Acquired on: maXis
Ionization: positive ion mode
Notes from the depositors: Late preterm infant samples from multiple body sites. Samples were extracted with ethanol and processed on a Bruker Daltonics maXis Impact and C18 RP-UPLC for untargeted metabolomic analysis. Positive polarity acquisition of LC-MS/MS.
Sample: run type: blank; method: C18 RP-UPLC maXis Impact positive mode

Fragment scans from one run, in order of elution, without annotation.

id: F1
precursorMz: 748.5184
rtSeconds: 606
mzs: [745.184,745.519,744.854,748.518,745.852,746.187,746.523,157.125,175.134]
intensities: [999,882,633,556,451,223,51,43,30]

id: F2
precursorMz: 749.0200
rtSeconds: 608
mzs: [749.021,745.518,745.852,745.186,746.187,157.123,746.520,99.082,744.847,215.167,117.092,175.134,233.181,737.512,746.864,747.505,108.085,679.468,746.115]
intensities: [999,450,319,239,120,77,65,35,26,23,21,19,18,17,17,17,16,15,14]

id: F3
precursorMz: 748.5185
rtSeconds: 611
mzs: [748.519,745.185,745.518,744.852,745.853,746.186,157.122,746.517,99.080]
intensities: [999,707,524,366,295,108,71,35,22]

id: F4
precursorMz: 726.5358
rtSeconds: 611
mzs: [117.091,175.135,233.175,99.082,157.124,108.087,87.046,115.076,137.106,166.130,447.287,389.254,679.474,195.150,234.178,621.412,176.140,173.120,563.382,505.332,118.095,313.191]
intensities: [999,504,320,306,283,276,257,252,193,151,110,108,105,95,83,83,78,76,75,73,67,56]

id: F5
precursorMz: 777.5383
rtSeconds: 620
mzs: [777.538,157.124,158.128,99.083,177.120,215.164,115.074,337.101,206.142,429.283,273.205]
intensities: [999,96,39,38,32,31,26,25,24,22,21]

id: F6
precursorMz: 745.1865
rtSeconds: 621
mzs: [745.184,467.310,117.092,438.288,505.334,447.294,554.375,496.332,175.135,157.103,679.466,563.375,389.256,737.507,583.393,409.268,621.412,467.814,525.353,99.081,186.126,554.876]
intensities: [999,112,85,71,68,65,63,61,54,53,50,49,47,46,44,44,39,38,37,34,30,29]

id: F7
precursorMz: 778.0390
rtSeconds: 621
mzs: [778.040,157.124,264.186,429.275,206.140,775.192,337.108,215.161]
intensities: [999,126,39,28,25,22,20,19]

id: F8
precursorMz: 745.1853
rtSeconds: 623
mzs: [745.184,505.335,679.460,117.092,389.254,175.135,438.288,447.293,409.272,157.123,313.200,525.357,157.104,563.382,554.373,525.846,496.343,409.767,99.082,244.169,186.124,621.432]
intensities: [999,81,74,72,67,66,59,56,52,49,45,44,42,42,40,40,38,37,37,37,37,36]

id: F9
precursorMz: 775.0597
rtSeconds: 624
mzs: [157.124,206.138,99.081,117.090]
intensities: [999,389,377,328]

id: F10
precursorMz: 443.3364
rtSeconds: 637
mzs: [443.337,389.172,315.102,179.069,441.321,259.037]
intensities: [999,122,92,89,61,50]

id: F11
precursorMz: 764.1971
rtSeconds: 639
mzs: [764.195,447.296,380.246,679.462,525.356,175.135,467.311,389.253,233.177,737.511,496.335,554.379,438.289,563.380,621.422,99.080,583.401,117.090,505.334,331.210,232.119,244.168]
intensities: [999,163,161,144,130,120,116,104,104,104,102,99,98,96,93,92,91,89,77,70,69,66]

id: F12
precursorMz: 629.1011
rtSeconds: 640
mzs: [629.100,447.296,117.092,389.252,438.291,286.885,233.175,313.201,232.114,621.419,467.820,365.152]
intensities: [999,65,51,49,44,42,41,41,39,39,35,34]

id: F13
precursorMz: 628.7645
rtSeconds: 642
mzs: [628.765,117.093,447.303,467.318,286.885,175.076,505.327,438.282,409.268,331.204,621.418,191.020]
intensities: [999,95,78,44,43,41,38,37,36,35,34,31]

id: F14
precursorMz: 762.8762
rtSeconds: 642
mzs: [467.317,409.269,175.134,505.328,117.092,496.337,554.368,380.252,525.855,679.461,186.124,438.288,583.394,447.297,563.384,115.077,233.169,351.229,737.502,621.425,525.353,157.105]
intensities: [999,893,826,809,705,691,668,599,599,559,553,544,530,490,463,438,432,423,409,374,357,337]

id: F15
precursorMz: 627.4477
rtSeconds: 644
mzs: [624.035,625.037,117.095,542.015,186.127,505.333,467.815,560.025,395.979,233.177,447.297,622.031,563.381]
intensities: [999,165,87,79,54,50,44,44,44,43,41,40,36]

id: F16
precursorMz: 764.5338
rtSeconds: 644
mzs: [764.530,186.126,467.312,505.337,380.247,737.504,117.091,467.813,496.334,679.469,389.254,525.356,447.295,438.295,409.268,175.133,563.377,621.418,233.176,157.104,612.423,87.045]
intensities: [999,121,109,100,97,89,88,87,83,81,79,79,77,77,74,72,64,61,58,56,51,50]

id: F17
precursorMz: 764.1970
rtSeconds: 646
mzs: [764.198,438.291,496.330,467.312,409.268,525.357,175.133,389.245,447.296,621.421,117.092,467.816,233.176,232.114,563.375,554.880,380.251,679.455,554.377,737.504,186.125,612.419]
intensities: [999,156,132,132,118,116,103,100,97,85,83,79,75,75,74,73,70,70,70,69,67,54]

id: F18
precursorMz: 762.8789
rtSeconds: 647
mzs: [117.092,447.298,496.333,467.316,438.287,175.134,409.272,505.339,737.508,554.372,679.455,389.256,409.772,186.125,233.177,583.392,467.811,232.114,525.349,157.123,157.105,174.074]
intensities: [999,811,684,672,647,638,628,625,564,547,450,447,420,415,388,386,379,376,376,347,335,330]

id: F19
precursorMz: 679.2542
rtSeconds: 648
mzs: [365.138,337.107,366.141,338.110,367.141]
intensities: [999,499,232,81,39]

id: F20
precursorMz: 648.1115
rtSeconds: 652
mzs: [337.106,648.111,338.109,233.177,117.090]
intensities: [999,578,164,36,31]

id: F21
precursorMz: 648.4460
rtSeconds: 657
mzs: [337.107,648.445,338.108,117.092,447.299,337.052,505.331,496.336,389.256,157.103,409.269,467.815,313.204,174.071,496.836,621.425]
intensities: [999,956,108,49,48,47,46,44,42,41,40,37,34,33,32,31]

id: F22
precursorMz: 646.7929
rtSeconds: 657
mzs: [337.107,409.273,380.248,313.202,389.255,438.296,496.340,117.091,351.222,563.375,496.833,255.156,447.302,186.121,505.335,621.419,81.032,204.096]
intensities: [999,173,147,144,137,134,126,126,106,91,89,84,76,74,74,69,59,57]

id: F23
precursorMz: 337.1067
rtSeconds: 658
mzs: [337.106,335.182]
intensities: [999,105]

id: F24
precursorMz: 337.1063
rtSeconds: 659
mzs: [337.107,335.183]
intensities: [999,120]

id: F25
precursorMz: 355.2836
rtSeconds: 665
mzs: [355.285,105.037]
intensities: [999,55]

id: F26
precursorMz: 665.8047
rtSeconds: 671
mzs: [117.093,233.175,467.311,563.376,496.339,389.255,186.127,331.214,621.421,380.252,447.299,175.133,351.731,545.397,663.468,438.299,641.431]
intensities: [999,803,770,770,746,626,617,555,555,516,469,459,454,454,440,368,368]

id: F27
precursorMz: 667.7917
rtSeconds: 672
mzs: [667.792,447.294,117.090,389.248,331.208,467.312,438.288,563.372,505.336,313.202,99.079,429.280,621.412,233.178,496.827,496.342,612.427]
intensities: [999,108,90,68,67,61,53,42,41,40,40,37,34,34,34,32,32]

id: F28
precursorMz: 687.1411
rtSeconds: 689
mzs: [687.141,505.335,679.462,447.293,563.384,467.308,621.427,583.399,244.170,496.328,389.253,371.247,680.466,157.124,496.825,115.073,400.771]
intensities: [999,67,65,63,61,58,56,53,40,38,35,34,34,33,30,29,29]

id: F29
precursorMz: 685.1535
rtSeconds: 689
mzs: [438.293,409.273,233.174,467.310,337.105,447.286,496.335,467.820,679.466,621.411,389.255,175.132,366.135,157.102,117.091,429.284,438.795,99.082,506.341,448.306,338.113,583.391]
intensities: [999,979,881,866,809,794,717,651,610,594,574,553,553,538,507,492,487,471,451,440,430,425]

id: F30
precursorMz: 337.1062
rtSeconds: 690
mzs: [337.107,335.185]
intensities: [999,128]

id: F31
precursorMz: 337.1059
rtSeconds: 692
mzs: [337.105,335.186,115.964,97.067]
intensities: [999,115,44,29]

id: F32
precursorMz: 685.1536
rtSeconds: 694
mzs: [467.308,505.336,563.378,331.212,679.460,117.093,447.290,621.424,389.251,371.247,186.126,438.289,351.230,166.131,670.454,313.206,157.120,233.175,380.244,496.326,366.141,244.168]
intensities: [999,963,906,829,793,773,773,757,741,618,613,602,577,546,536,510,489,474,474,458,427,417]

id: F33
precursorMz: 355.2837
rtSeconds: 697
mzs: [355.284,105.035]
intensities: [999,52]

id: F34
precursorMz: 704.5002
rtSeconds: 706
mzs: [365.139,366.137,115.077,117.091,554.373,409.269,175.135,680.465,447.298,438.296,367.148,389.249,186.123,467.315,467.807,525.349,313.203]
intensities: [999,108,64,57,55,50,48,46,46,45,45,45,43,40,39,39,38]

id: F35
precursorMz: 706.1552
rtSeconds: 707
mzs: [365.138,706.153,366.141,389.251,467.313,438.289,409.268,409.774,175.133,117.093,447.292,157.123,525.361,313.205,496.325,351.227,679.474,367.148,215.148]
intensities: [999,712,231,68,56,55,47,44,42,40,37,35,32,32,32,31,31,31,30]

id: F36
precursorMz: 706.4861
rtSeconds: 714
mzs: [706.485,365.137,366.138,409.268,389.249,117.091,679.467,505.336,621.418,525.353,390.256,186.125,447.296,438.287,157.104,367.150,99.084,467.803,467.304,583.887]
intensities: [999,784,81,66,58,43,42,41,40,39,38,37,35,34,30,30,28,27,27,27]

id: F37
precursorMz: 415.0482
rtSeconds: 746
mzs: [149.060,105.033,283.028,239.001,212.985,150.985,195.010,150.064,265.017,168.997,230.996,177.000,284.030,220.993,257.012,194.975]
intensities: [999,310,217,154,150,121,102,97,61,46,44,35,35,35,32,32]
